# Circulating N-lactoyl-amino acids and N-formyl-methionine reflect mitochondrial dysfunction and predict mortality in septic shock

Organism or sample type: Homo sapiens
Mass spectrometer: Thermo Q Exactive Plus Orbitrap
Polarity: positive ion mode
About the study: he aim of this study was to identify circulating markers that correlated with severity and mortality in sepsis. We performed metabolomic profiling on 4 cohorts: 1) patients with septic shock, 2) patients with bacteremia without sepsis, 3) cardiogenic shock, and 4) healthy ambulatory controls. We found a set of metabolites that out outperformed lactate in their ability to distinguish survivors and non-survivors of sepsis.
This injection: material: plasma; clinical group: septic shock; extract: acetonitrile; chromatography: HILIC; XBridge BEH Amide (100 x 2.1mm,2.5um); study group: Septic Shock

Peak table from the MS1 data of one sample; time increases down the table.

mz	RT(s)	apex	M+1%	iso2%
129.139	517	9.7e4	-	-
298.188	528	6.5e5	13	-
147.077	538	1.0e6	-	-
177.087	538	5.6e5	-	-
159.149	538	4.6e5	9	-
128.954	538	4.2e5	-	-
189.087	538	1.5e5	-	-
302.020	538	1.4e5	-	-
175.144	543	1.4e6	-	-
235.093	545	1.1e6	-	-
367.991	545	8.3e5	12	-
331.054	545	4.6e5	11	7
104.071	545	3.6e5	-	-
465.968	545	2.7e5	-	-
443.986	545	2.3e5	14	-
344.014	545	2.3e5	11	-
487.950	545	1.8e5	-	-
383.965	545	1.4e5	14	-
363.036	545	8.4e4	-	-
324.002	546	8.5e4	-	-
206.152	553	1.2e5	-	-
128.954	557	4.1e5	-	-
315.065	557	9.5e4	-	-
93.065	557	7.5e4	-	-
389.973	561	3.6e5	-	-
317.085	561	2.7e5	-	-
405.947	565	1.1e5	-	-
509.933	565	7.2e4	-	-
236.096	566	9.5e4	-	-
156.077	574	1.5e6	-	-
128.954	574	4.9e5	-	-
128.954	585	5.1e5	-	-
147.113	589	1.4e6	-	-
116.071	589	1.1e6	-	-
147.077	589	6.6e5	-	-
156.077	590	1.3e6	-	-
128.954	592	5.6e5	-	-
339.038	603	7.9e4	-	-
128.954	605	5.7e5	-	-
164.930	629	3.7e5	-	-
